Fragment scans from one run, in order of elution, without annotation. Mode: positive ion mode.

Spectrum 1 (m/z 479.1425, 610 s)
m/z | int
103.0476 | 56
105.0760 | 100
106.0631 | 55
224.9072 | 52
300.1004 | 77
316.1147 | 65
338.1436 | 47
342.0977 | 56
343.1786 | 46
400.1793 | 50
445.1200 | 69
460.1962 | 55
463.1245 | 48
477.2184 | 79

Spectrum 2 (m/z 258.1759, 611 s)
m/z | int
96.0440 | 100
96.9685 | 15
101.0401 | 32
103.0435 | 23
104.0340 | 15
105.0808 | 41
106.0731 | 9
107.0213 | 12
123.1062 | 18
128.0468 | 31

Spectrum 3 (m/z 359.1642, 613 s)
m/z | int
103.0440 | 9
105.0662 | 23
260.0728 | 9
286.1769 | 22
287.1728 | 10
295.1261 | 10
306.1523 | 15
313.1318 | 51
314.1453 | 10
324.1570 | 25
326.1167 | 9
341.1287 | 73
342.1631 | 100
343.1674 | 27

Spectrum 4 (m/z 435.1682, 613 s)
m/z | int
105.0670 | 45
107.0422 | 16
125.0456 | 16
269.0944 | 17
337.1198 | 14
355.1171 | 19
371.1446 | 18
381.1266 | 21
387.1469 | 16
389.1698 | 23
405.1495 | 14
417.1552 | 100
418.1526 | 29
433.1538 | 35

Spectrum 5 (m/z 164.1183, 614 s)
m/z | int
103.0504 | 27
105.0682 | 100
106.0711 | 22
122.0943 | 4

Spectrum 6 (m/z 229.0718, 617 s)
m/z | int
93.0498 | 14
95.0779 | 12
103.0542 | 25
106.0617 | 17
108.0757 | 13
127.0385 | 15
128.0539 | 100
129.0471 | 77
130.0391 | 26
132.0785 | 13
146.0619 | 13
156.0499 | 16
157.0614 | 13
227.0756 | 11

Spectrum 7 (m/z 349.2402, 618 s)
m/z | int
105.0666 | 9
269.0876 | 6
271.0891 | 6
272.1378 | 6
287.1006 | 6
304.1334 | 5
305.0579 | 7
329.0930 | 10
330.1388 | 6
332.1650 | 8
333.1799 | 6
335.0826 | 6
347.1664 | 8
349.2375 | 100

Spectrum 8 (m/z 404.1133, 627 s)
m/z | int
105.0639 | 100
268.1053 | 36
311.0990 | 40
314.1103 | 37
316.1134 | 55
344.0880 | 33
357.1400 | 40
359.1013 | 93
360.1454 | 73
384.2071 | 48
385.1104 | 65
386.1637 | 35
387.1436 | 41
402.2126 | 91

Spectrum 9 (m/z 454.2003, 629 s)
m/z | int
105.0641 | 50
122.0777 | 20
130.0540 | 24
289.1249 | 42
291.2456 | 26
293.0970 | 100
294.0988 | 24
298.1245 | 27
325.1353 | 35
372.1920 | 49
375.2252 | 20
436.1767 | 37
438.1241 | 23
452.1596 | 63

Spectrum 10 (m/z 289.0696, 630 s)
m/z | int
103.0511 | 56
105.0784 | 40
107.0590 | 29
109.0929 | 30
117.0656 | 29
124.0284 | 39
147.1034 | 40
251.2801 | 33
258.2235 | 34
262.1554 | 49
269.0208 | 30
270.1436 | 32
272.1058 | 45
287.1152 | 100

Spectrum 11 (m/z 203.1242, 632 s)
m/z | int
89.0282 | 8
90.0386 | 5
91.0462 | 20
103.0471 | 15
105.0674 | 13
115.0522 | 100
116.0540 | 25
117.0573 | 68
118.0580 | 7
123.0529 | 4
127.0488 | 5
128.0534 | 4
143.0675 | 13
144.0767 | 68

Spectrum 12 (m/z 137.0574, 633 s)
m/z | int
91.0503 | 100
92.0494 | 50
97.8742 | 10
120.0445 | 40

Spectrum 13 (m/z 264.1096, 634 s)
m/z | int
97.0015 | 24
99.0170 | 10
100.0755 | 13
103.0502 | 76
105.0673 | 26
107.0524 | 48
113.0298 | 11
115.0511 | 43
116.0564 | 27
117.0587 | 14
130.0677 | 39
141.0735 | 17
246.0951 | 100
247.0989 | 23

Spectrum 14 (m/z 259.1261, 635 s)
m/z | int
91.0467 | 15
96.0379 | 13
97.0355 | 8
103.0434 | 7
105.0728 | 5
111.0809 | 3
115.0423 | 6
117.0565 | 6
127.0521 | 3
154.0718 | 6
155.0620 | 4
255.0915 | 3
257.1128 | 4
259.1230 | 100

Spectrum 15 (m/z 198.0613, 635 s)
m/z | int
86.0542 | 16
94.9991 | 18
96.0414 | 17
101.9656 | 29
103.0505 | 25
104.0379 | 18
107.0805 | 18
109.0250 | 17
110.0546 | 22
114.0675 | 21
115.0501 | 100
116.9611 | 20
133.0892 | 23
155.0658 | 20

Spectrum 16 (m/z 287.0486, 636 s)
m/z | int
94.9898 | 10
105.0681 | 15
107.0422 | 10
121.0275 | 23
121.9963 | 12
124.0364 | 24
268.0822 | 15
269.0409 | 56
269.1292 | 13
270.0869 | 33
271.0589 | 62
272.0873 | 13
285.2042 | 12
287.0474 | 100

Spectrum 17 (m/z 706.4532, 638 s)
m/z | int
278.0796 | 4
292.0899 | 3
309.1901 | 4
311.1071 | 4
330.1712 | 5
386.1313 | 3
392.2108 | 5
423.2059 | 5
442.1967 | 3
468.1738 | 4
571.1797 | 4
703.2244 | 5
704.2486 | 9
706.4507 | 100

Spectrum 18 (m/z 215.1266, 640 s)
m/z | int
95.0524 | 11
103.0517 | 13
107.0492 | 60
108.0568 | 12
115.0508 | 100
116.0527 | 14
119.0475 | 9
120.0635 | 7
121.0718 | 56
122.0808 | 11
128.0602 | 7
139.0819 | 9
142.0750 | 8
198.0910 | 7

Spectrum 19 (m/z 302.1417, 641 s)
m/z | int
103.0450 | 9
105.0667 | 23
115.0515 | 22
126.0478 | 5
132.0533 | 5
159.0486 | 5
260.0851 | 7
267.1703 | 5
284.1259 | 100
285.1235 | 31
286.1070 | 5
287.1272 | 5
300.0835 | 6
300.2162 | 5

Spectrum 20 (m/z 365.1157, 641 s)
m/z | int
105.0614 | 13
111.0429 | 6
219.1081 | 5
247.0826 | 6
248.0886 | 5
300.1471 | 6
320.1441 | 7
346.1173 | 5
346.2325 | 7
347.1049 | 8
347.2295 | 5
349.1119 | 6
363.1863 | 8
365.1156 | 100

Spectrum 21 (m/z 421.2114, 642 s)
m/z | int
105.0658 | 19
124.0291 | 7
283.1175 | 8
298.0826 | 11
299.0923 | 8
314.1147 | 28
342.1173 | 49
343.1082 | 11
378.1519 | 100
379.1471 | 32
380.1536 | 9
384.1299 | 18
404.1301 | 10
419.1710 | 8

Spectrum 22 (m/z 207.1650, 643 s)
m/z | int
102.0457 | 5
103.0548 | 26
105.0670 | 100
106.0604 | 5
107.0626 | 5
121.0633 | 11
122.0922 | 17

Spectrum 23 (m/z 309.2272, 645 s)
m/z | int
91.0378 | 20
94.0214 | 100
95.0240 | 31
105.0627 | 34
121.0949 | 20
123.0693 | 21
126.0332 | 47
264.0805 | 41
265.1593 | 27
291.1896 | 36
293.1103 | 32
294.1504 | 20
307.1084 | 35
307.1977 | 26

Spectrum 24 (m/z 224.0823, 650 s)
m/z | int
89.0558 | 4
101.0892 | 10
103.0480 | 32
104.0468 | 7
105.0674 | 100
106.0659 | 10
115.0532 | 4
116.0427 | 6
119.1025 | 4
122.0973 | 4
131.1074 | 4
133.0860 | 9
135.1098 | 4
145.1224 | 4

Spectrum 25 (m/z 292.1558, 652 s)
m/z | int
87.0528 | 25
99.9775 | 21
103.0449 | 99
104.0486 | 24
105.0624 | 60
120.0822 | 100
121.0409 | 20
125.0956 | 24
129.0703 | 24
148.0217 | 25
273.1964 | 23
275.1013 | 33
276.1704 | 54
290.2027 | 75

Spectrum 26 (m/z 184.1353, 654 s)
m/z | int
95.0905 | 4
98.9811 | 100
100.9740 | 14
105.0689 | 11
111.9926 | 4
115.0569 | 6
118.0506 | 7
121.0690 | 13
126.0291 | 13
128.1404 | 14
144.1208 | 15
146.0576 | 12
156.0850 | 11

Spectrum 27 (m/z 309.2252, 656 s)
m/z | int
103.0506 | 67
105.0730 | 27
107.0763 | 40
115.0477 | 33
120.0776 | 100
121.0751 | 21
146.0843 | 18
273.2120 | 19
290.0780 | 47
290.2129 | 93
291.2092 | 71
292.2158 | 100
293.2062 | 49
307.0885 | 45

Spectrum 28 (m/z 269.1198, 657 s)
m/z | int
93.0465 | 12
94.0562 | 12
103.0518 | 37
105.0634 | 100
106.0731 | 10
108.0757 | 17
109.0792 | 11
117.0476 | 15
120.0019 | 10
122.0757 | 44
130.0398 | 10
138.0176 | 47
252.0821 | 12
267.1085 | 21

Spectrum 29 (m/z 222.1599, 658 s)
m/z | int
91.0477 | 17
102.0463 | 4
103.0500 | 56
104.0544 | 6
105.0670 | 33
121.0623 | 100
122.0667 | 8

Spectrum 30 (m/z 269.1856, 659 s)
m/z | int
93.0518 | 5
94.0541 | 6
103.0566 | 7
104.0561 | 4
105.0681 | 19
106.0716 | 9
117.0612 | 10
121.0625 | 11
122.0835 | 12
124.0383 | 5
138.0168 | 6
139.0171 | 4
147.0893 | 5
269.1823 | 100

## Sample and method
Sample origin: Niallia circulans
Acquired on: micrOTOF-Q II
Preparation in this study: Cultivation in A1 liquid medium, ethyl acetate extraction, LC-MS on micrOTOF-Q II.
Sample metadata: medium: A1 liquid medium; material: culture extract; extract: ethyl acetate
Project: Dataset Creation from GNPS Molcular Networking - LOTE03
